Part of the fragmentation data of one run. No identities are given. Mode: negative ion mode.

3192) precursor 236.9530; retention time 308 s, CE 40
59.0139 | 87 / 60.0173 | 8 / 89.9785 | 2 / 99.9259 | 3 / 100.9340 | 3 / 116.9288 | 100 / 133.9684 | 5 / 162.9162 | 5 / 177.9027 | 3 / 177.9578 | 4 /
194.9818 | 2 / 201.0718 | 6 / 202.0788 | 17 / 203.0872 | 17

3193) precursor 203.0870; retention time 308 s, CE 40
59.0139 | 100 / 60.0174 | 2 / 61.0184 | 3 / 63.0397 | 2 / 110.8833 | 2 / 159.0336 | 6 / 161.0124 | 4 / 166.0564 | 2 / 201.0710 | 26 / 203.0868 | 62

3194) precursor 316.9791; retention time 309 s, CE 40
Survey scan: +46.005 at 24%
59.0139 | 24 / 116.9289 | 22 / 190.9848 | 3 / 194.9059 | 7 / 201.0261 | 3 / 201.0715 | 45 / 202.0788 | 100 / 203.0868 | 97 / 223.1506 | 3 / 229.1598 | 7 /
234.9767 | 5

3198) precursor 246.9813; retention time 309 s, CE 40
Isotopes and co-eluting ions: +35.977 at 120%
59.0139 | 17 / 109.8729 | 4 / 141.0169 | 4 / 201.0715 | 37 / 202.0788 | 100 / 203.0868 | 88 / 219.9910 | 4

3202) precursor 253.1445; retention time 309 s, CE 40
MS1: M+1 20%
201.0714 | 57 / 202.0557 | 7 / 202.0788 | 100 / 203.0869 | 95 / 209.1550 | 10

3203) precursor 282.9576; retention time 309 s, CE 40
59.0139 | 40 / 78.9595 | 9 / 114.9342 | 3 / 149.8936 | 4 / 200.9554 | 12 / 201.0258 | 34 / 201.0714 | 46 / 202.0788 | 96 / 203.0520 | 4 / 203.0871 | 100 /
237.2202 | 3

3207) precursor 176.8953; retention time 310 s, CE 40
54.9161 | 7 / 76.9703 | 31 / 159.8931 | 24 / 176.8954 | 100

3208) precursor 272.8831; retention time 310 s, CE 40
116.9286 | 100 / 201.0713 | 17 / 202.0788 | 41 / 203.0508 | 2 / 203.0870 | 42 / 236.8636 | 2 / 254.8731 | 2 / 272.8834 | 25

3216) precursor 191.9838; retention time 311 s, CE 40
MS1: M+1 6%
56.0664 | 3 / 59.0139 | 100 / 104.9646 | 4 / 132.9711 | 11 / 174.9019 | 5 / 176.9610 | 9 / 191.9829 | 4

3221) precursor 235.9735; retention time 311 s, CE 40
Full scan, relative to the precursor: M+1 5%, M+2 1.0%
59.0139 | 90 / 60.0173 | 8 / 89.9784 | 2 / 99.9260 | 3 / 100.9339 | 2 / 116.9288 | 100 / 133.9683 | 5 / 162.9166 | 3 / 177.9030 | 3 / 177.9572 | 3 /
194.9821 | 3 / 201.0715 | 11 / 202.0788 | 22 / 203.0873 | 20

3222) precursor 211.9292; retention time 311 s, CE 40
59.0139 | 12 / 64.9705 | 5 / 107.1210 | 2 / 108.9263 | 4 / 140.0470 | 2 / 146.0980 | 3 / 152.9165 | 7 / 167.9290 | 7 / 169.9093 | 7 / 185.9406 | 7 /
187.9208 | 3 / 201.0284 | 2 / 201.0714 | 47 / 202.0788 | 100 / 202.9782 | 3 / 203.0869 | 98

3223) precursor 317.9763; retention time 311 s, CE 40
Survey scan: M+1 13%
59.0138 | 29 / 133.9177 | 3 / 141.0164 | 2 / 201.0715 | 44 / 202.0311 | 3 / 202.0788 | 100 / 202.9787 | 3 / 203.0867 | 96 / 235.9729 | 12

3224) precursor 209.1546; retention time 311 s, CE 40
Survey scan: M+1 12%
56.9175 | 3 / 201.0275 | 2 / 201.0714 | 42 / 202.0788 | 100 / 203.0869 | 93 / 209.1548 | 14

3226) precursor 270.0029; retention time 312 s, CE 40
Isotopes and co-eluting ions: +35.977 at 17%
87.1063 | 2 / 109.9420 | 6 / 110.9497 | 5 / 121.1216 | 3 / 163.9770 | 12 / 165.9916 | 13 / 180.0079 | 7 / 181.9871 | 6 / 191.9845 | 4 / 201.0716 | 41 /
202.0583 | 3 / 202.0788 | 97 / 203.0869 | 100 / 223.9980 | 10 / 226.0137 | 5 / 270.0042 | 7

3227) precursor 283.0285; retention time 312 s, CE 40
59.0138 | 34 / 66.9002 | 2 / 78.9592 | 10 / 200.9553 | 8 / 201.0256 | 27 / 201.0715 | 43 / 202.0788 | 100 / 202.1029 | 5 / 203.0502 | 3 / 203.0867 | 100 /
260.2645 | 2

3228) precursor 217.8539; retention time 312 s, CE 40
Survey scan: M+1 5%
57.9416 | 2 / 59.0140 | 9 / 99.0551 | 2 / 114.9579 | 3 / 116.9289 | 17 / 117.9287 | 12 / 158.9473 | 3 / 200.8513 | 30 / 201.0714 | 39 / 202.0788 | 100 /
203.0870 | 100 / 217.8543 | 20

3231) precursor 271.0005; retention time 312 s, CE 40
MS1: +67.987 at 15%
106.0415 | 3 / 108.0568 | 5 / 114.9340 | 12 / 119.1169 | 3 / 164.9748 | 11 / 166.9904 | 13 / 171.1709 | 2 / 181.0065 | 10 / 182.9857 | 3 / 201.0240 | 2 /
201.0714 | 40 / 202.0788 | 96 / 203.0869 | 100 / 219.0821 | 3 / 224.9962 | 10 / 227.0114 | 10 / 256.9020 | 3 / 271.0010 | 19

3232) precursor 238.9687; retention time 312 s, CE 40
54.9114 | 3 / 59.0139 | 59 / 74.9911 | 5 / 91.0227 | 5 / 115.9212 | 7 / 116.9288 | 33 / 117.9291 | 6 / 118.9261 | 14 / 135.9663 | 3 / 142.9253 | 3 /
194.9070 | 9 / 201.0716 | 49 / 202.0788 | 100 / 203.0872 | 99 / 223.0287 | 48 / 223.0537 | 4

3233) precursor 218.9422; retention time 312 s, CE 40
59.0140 | 8 / 100.9341 | 7 / 115.9554 | 9 / 116.9287 | 6 / 144.9060 | 5 / 159.9452 | 13 / 162.9162 | 25 / 174.9690 | 6 / 177.9034 | 6 / 178.9121 | 9 /
200.9323 | 7 / 201.0714 | 49 / 201.8513 | 8 / 202.0271 | 3 / 202.0788 | 96 / 202.9785 | 3 / 203.0872 | 100 / 218.9408 | 17

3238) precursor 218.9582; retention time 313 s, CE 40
59.0141 | 12 / 100.9339 | 9 / 104.1077 | 3 / 115.9560 | 13 / 116.9290 | 6 / 118.9273 | 4 / 138.0022 | 3 / 144.9059 | 3 / 159.9454 | 14 / 162.9167 | 31 /
174.9693 | 10 / 177.9039 | 11 / 178.9114 | 12 / 200.9332 | 5 / 201.0718 | 42 / 201.8515 | 11 / 202.0788 | 100 / 203.0872 | 97

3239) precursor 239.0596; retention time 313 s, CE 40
55.0492 | 3 / 59.0139 | 71 / 61.9886 | 4 / 74.9911 | 5 / 91.0219 | 4 / 115.9219 | 5 / 116.9287 | 35 / 117.9290 | 5 / 118.9274 | 13 / 179.9566 | 4 /
194.9068 | 11 / 201.0717 | 44 / 202.0788 | 100 / 203.0872 | 95 / 223.0290 | 58

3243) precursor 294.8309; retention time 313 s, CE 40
116.9286 | 4 / 118.1198 | 3 / 122.0970 | 3 / 176.8957 | 5 / 201.0275 | 4 / 201.0715 | 51 / 202.0788 | 95 / 203.0526 | 4 / 203.0870 | 100 / 259.8182 | 5 /
276.8235 | 14 / 294.8313 | 8

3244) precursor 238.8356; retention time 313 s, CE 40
59.0139 | 57 / 74.9910 | 6 / 77.8758 | 3 / 91.0219 | 5 / 97.9145 | 3 / 115.9209 | 6 / 116.9286 | 37 / 117.9295 | 5 / 118.9274 | 10 / 135.9651 | 3 /
142.9254 | 4 / 160.8931 | 3 / 194.9064 | 13 / 201.0713 | 50 / 202.0788 | 96 / 203.0872 | 100 / 223.0287 | 54 / 238.8371 | 10

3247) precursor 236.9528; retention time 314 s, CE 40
59.0139 | 92 / 60.0172 | 7 / 89.9783 | 2 / 99.9260 | 3 / 100.9337 | 3 / 116.9286 | 100 / 133.9677 | 5 / 162.9158 | 4 / 177.9028 | 2 / 177.9583 | 4 /
201.0714 | 9 / 202.0788 | 17 / 203.0871 | 17

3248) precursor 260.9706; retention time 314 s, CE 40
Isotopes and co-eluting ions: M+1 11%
78.9589 | 3 / 116.9287 | 57 / 120.1334 | 3 / 121.9399 | 3 / 131.8642 | 3 / 201.0310 | 3 / 201.0714 | 43 / 202.0788 | 100 / 203.0867 | 92 / 260.9717 | 9

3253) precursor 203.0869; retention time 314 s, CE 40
59.0139 | 100 / 60.0175 | 4 / 61.0181 | 3 / 159.0332 | 5 / 201.0717 | 31 / 203.0870 | 65

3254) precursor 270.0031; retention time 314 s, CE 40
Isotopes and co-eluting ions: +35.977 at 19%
52.0636 | 3 / 78.9592 | 3 / 116.9289 | 9 / 165.9729 | 6 / 167.9301 | 8 / 167.9882 | 5 / 169.9086 | 5 / 185.9408 | 4 / 201.0718 | 41 / 202.0788 | 97 /
203.0524 | 3 / 203.0872 | 100 / 211.9200 | 3 / 225.9960 | 5 / 229.9297 | 10

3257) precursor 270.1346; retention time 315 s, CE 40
93.0461 | 4 / 108.0574 | 3 / 109.9424 | 5 / 110.9500 | 3 / 114.9344 | 3 / 163.9762 | 17 / 165.9919 | 17 / 180.0088 | 8 / 191.9835 | 3 / 201.0241 | 3 /
201.0716 | 41 / 202.0788 | 100 / 203.0868 | 95 / 221.9832 | 4 / 223.9977 | 14 / 226.0136 | 9 / 270.1353 | 5

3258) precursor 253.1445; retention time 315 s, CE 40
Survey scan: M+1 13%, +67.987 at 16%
52.9071 | 3 / 201.0268 | 4 / 201.0717 | 42 / 202.0788 | 96 / 202.9774 | 4 / 203.0872 | 100 / 209.1555 | 7

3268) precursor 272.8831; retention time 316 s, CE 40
116.9286 | 100 / 201.0714 | 19 / 202.0559 | 2 / 202.0788 | 37 / 203.0869 | 37 / 236.8628 | 3 / 254.8726 | 3 / 272.8831 | 24

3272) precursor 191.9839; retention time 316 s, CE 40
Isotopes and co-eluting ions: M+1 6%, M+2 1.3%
59.0139 | 100 / 88.9810 | 4 / 132.9711 | 12 / 143.8923 | 4 / 176.9616 | 12

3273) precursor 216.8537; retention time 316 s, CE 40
59.0139 | 100 / 99.9262 | 4 / 116.9285 | 59 / 174.9925 | 28 / 199.8512 | 80 / 201.0249 | 2 / 201.0715 | 33 / 202.0788 | 69 / 203.0869 | 67 / 216.8538 | 62

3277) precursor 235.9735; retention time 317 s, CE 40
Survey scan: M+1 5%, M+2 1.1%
59.0138 | 96 / 60.0172 | 6 / 89.9783 | 3 / 99.9258 | 4 / 116.9286 | 100 / 133.9676 | 5 / 162.9162 | 4 / 177.9572 | 4 / 194.9810 | 2 / 201.0713 | 9 /
202.0788 | 20 / 203.0869 | 21

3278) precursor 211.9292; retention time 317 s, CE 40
59.0141 | 10 / 64.9705 | 5 / 108.9267 | 6 / 110.8846 | 3 / 152.9162 | 10 / 167.9277 | 6 / 169.9092 | 5 / 185.9407 | 8 / 187.9182 | 4 / 201.0717 | 44 /
202.0788 | 100 / 202.9790 | 3 / 203.0869 | 100

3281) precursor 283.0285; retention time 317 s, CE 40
59.0139 | 24 / 78.9589 | 7 / 114.9348 | 4 / 200.9546 | 5 / 201.0253 | 22 / 201.0714 | 50 / 202.0788 | 97 / 203.0873 | 100

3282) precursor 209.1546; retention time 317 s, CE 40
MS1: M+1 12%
95.8861 | 3 / 201.0713 | 38 / 202.0788 | 100 / 202.1029 | 4 / 202.9775 | 3 / 203.0869 | 91 / 209.1558 | 18

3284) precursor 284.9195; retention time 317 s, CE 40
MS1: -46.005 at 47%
116.9288 | 57 / 201.0714 | 43 / 202.0788 | 98 / 202.9800 | 3 / 203.0867 | 100

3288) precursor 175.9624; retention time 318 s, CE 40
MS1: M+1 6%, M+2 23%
59.0139 | 78 / 87.9831 | 100 / 129.9722 | 43 / 131.9728 | 59

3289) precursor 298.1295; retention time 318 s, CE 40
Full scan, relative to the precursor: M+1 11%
114.8839 | 3 / 125.0577 | 3 / 201.0717 | 46 / 202.0788 | 100 / 202.9784 | 4 / 203.0869 | 97 / 298.1312 | 10

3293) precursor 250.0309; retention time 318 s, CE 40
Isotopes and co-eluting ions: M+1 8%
59.0139 | 5 / 100.0406 | 19 / 140.0332 | 5 / 168.0279 | 100 / 183.9694 | 2 / 201.0714 | 31 / 202.0788 | 65 / 202.9775 | 2 / 203.0869 | 62 / 219.0808 | 2 /
232.0827 | 3 / 250.0317 | 6

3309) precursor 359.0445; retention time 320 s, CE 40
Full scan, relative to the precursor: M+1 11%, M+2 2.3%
100.0404 | 21 / 140.0331 | 6 / 168.0279 | 100 / 183.9712 | 2 / 201.0714 | 9 / 202.0788 | 21 / 203.0868 | 21 / 359.0450 | 86

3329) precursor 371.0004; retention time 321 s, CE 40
107.9912 | 4 / 111.9704 | 6 / 127.9296 | 3 / 131.8912 | 3 / 157.9760 | 5 / 183.9662 | 4 / 185.9705 | 4 / 201.0710 | 48 / 201.9647 | 14 / 202.0558 | 6 /
202.0788 | 100 / 203.0872 | 90 / 251.0446 | 3 / 281.2393 | 3 / 290.9911 | 6 / 334.9801 | 10 / 352.9903 | 31 / 371.0014 | 13

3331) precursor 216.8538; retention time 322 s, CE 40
59.0140 | 27 / 88.0406 | 2 / 99.9258 | 5 / 116.9287 | 76 / 132.0307 | 5 / 174.9930 | 8 / 184.9727 | 2 / 199.8514 | 100 / 201.0717 | 12 / 202.0788 | 24 /
203.0873 | 23 / 216.8541 | 73

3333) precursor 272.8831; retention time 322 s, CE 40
78.9592 | 5 / 110.9857 | 5 / 116.9287 | 100 / 201.0716 | 16 / 202.0788 | 26 / 203.0868 | 28 / 236.8628 | 3 / 254.8734 | 3 / 272.8837 | 24

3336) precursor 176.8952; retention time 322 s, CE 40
52.0402 | 8 / 76.9703 | 32 / 94.9809 | 20 / 176.8954 | 100

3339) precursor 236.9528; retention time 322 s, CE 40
59.0139 | 61 / 60.0173 | 5 / 99.9261 | 3 / 100.9335 | 3 / 116.9287 | 100 / 133.9683 | 3 / 162.9160 | 4 / 177.9033 | 2 / 177.9588 | 2 / 201.0713 | 7 /
202.0788 | 14 / 203.0869 | 15

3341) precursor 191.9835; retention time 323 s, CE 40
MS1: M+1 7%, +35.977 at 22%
59.0139 | 100 / 106.0418 | 4 / 107.0003 | 4 / 132.9709 | 9 / 174.9012 | 7 / 176.9612 | 12 / 191.9865 | 12

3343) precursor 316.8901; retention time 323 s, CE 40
59.0140 | 11 / 59.9894 | 3 / 90.8613 | 3 / 97.9037 | 3 / 116.9286 | 100 / 117.9289 | 4 / 142.9247 | 4 / 176.8956 | 7 / 194.9058 | 22 / 201.0710 | 42 /
202.0788 | 83 / 203.0873 | 82 / 229.1609 | 9 / 280.8701 | 3 / 298.8802 | 6

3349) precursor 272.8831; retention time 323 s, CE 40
85.0860 | 4 / 116.9287 | 59 / 117.9288 | 58 / 177.9037 | 10 / 201.0716 | 47 / 202.0788 | 100 / 203.0872 | 99 / 237.8634 | 6

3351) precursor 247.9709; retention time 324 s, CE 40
67.0457 | 3 / 71.0139 | 17 / 97.9549 | 5 / 116.9493 | 19 / 141.9451 | 4 / 143.9604 | 5 / 144.9555 | 26 / 160.9400 | 10 / 201.0717 | 50 / 202.0788 | 100 /
203.0871 | 97 / 203.9825 | 14 / 204.9650 | 4 / 245.2268 | 4 / 247.9711 | 12

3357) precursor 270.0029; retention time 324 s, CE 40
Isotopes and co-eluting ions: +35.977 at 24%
78.9591 | 4 / 109.9423 | 4 / 110.9503 | 3 / 148.0009 | 3 / 163.9772 | 13 / 165.9924 | 13 / 168.8551 | 3 / 180.0081 | 4 / 191.9837 | 5 / 201.0716 | 41 /
202.0788 | 100 / 202.9771 | 3 / 203.0869 | 90 / 219.8669 | 3 / 221.9801 | 4 / 223.9976 | 11 / 226.0133 | 8 / 270.0025 | 5

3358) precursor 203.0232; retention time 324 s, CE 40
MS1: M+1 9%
59.0139 | 100 / 61.0183 | 4 / 159.0344 | 3 / 201.0499 | 4 / 201.0716 | 44 / 203.0241 | 12

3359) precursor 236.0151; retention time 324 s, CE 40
59.0139 | 100 / 132.9705 | 3 / 154.0122 | 3 / 176.9605 | 3 / 191.9840 | 7 / 201.0717 | 3 / 202.0788 | 5 / 203.0868 | 5

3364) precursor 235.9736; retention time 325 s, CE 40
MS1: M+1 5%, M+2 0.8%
59.0139 | 81 / 60.0172 | 6 / 89.9782 | 2 / 99.9261 | 3 / 100.9334 | 3 / 116.9286 | 100 / 133.9678 | 3 / 162.9165 | 5 / 177.9029 | 2 / 177.9590 | 4 /
201.0714 | 6 / 202.0788 | 13 / 203.0867 | 14

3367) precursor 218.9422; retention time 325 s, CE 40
59.0140 | 10 / 100.9339 | 9 / 115.9557 | 12 / 116.9291 | 8 / 118.9272 | 7 / 159.9456 | 13 / 162.9162 | 38 / 174.9687 | 8 / 176.8965 | 5 / 177.9036 | 11 /
178.9111 | 13 / 200.9327 | 8 / 201.0714 | 51 / 201.8506 | 17 / 202.0788 | 100 / 203.0500 | 4 / 203.0874 | 97 / 218.9424 | 22

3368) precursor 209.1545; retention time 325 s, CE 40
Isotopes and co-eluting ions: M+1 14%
166.9931 | 4 / 201.0711 | 41 / 202.0788 | 96 / 203.0866 | 100 / 209.1539 | 17

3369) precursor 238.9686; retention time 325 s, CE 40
59.0139 | 61 / 74.9910 | 4 / 91.0222 | 4 / 115.9204 | 8 / 116.9286 | 54 / 117.9291 | 6 / 118.9260 | 15 / 135.9654 | 4 / 142.9252 | 7 / 154.0620 | 5 /
176.8966 | 4 / 179.9557 | 5 / 194.9059 | 22 / 201.0710 | 44 / 202.0788 | 100 / 203.0869 | 88 / 223.0283 | 58 / 223.0539 | 5

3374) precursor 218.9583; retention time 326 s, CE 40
59.0140 | 10 / 100.9339 | 8 / 101.9881 | 3 / 115.9554 | 11 / 116.9284 | 7 / 144.9060 | 5 / 159.9452 | 17 / 162.9161 | 29 / 174.9691 | 6 / 177.9037 | 9 /
178.9118 | 12 / 200.9317 | 4 / 201.0717 | 48 / 201.8514 | 13 / 202.0788 | 97 / 202.1029 | 4 / 202.9789 | 3 / 203.0867 | 100

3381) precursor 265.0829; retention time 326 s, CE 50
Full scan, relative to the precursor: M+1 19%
61.9670 | 3 / 134.0475 | 7 / 201.0714 | 41 / 202.0788 | 97 / 203.0869 | 100 / 206.2210 | 3

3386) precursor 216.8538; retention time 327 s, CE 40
59.0139 | 73 / 99.9263 | 5 / 116.9287 | 78 / 174.9930 | 23 / 199.8272 | 3 / 199.8512 | 100 / 199.8755 | 2 / 201.0713 | 27 / 202.0788 | 51 / 203.0872 | 52 /
216.8539 | 70

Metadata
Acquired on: Thermo Orbitrap Exploris 120
Sample: run type: pooled QC; chromatography: HILIC; Atlantis Premier BEH Z-HILIC Column (2.1 × 100 mm, 1.7 μm); material: Colon
Project: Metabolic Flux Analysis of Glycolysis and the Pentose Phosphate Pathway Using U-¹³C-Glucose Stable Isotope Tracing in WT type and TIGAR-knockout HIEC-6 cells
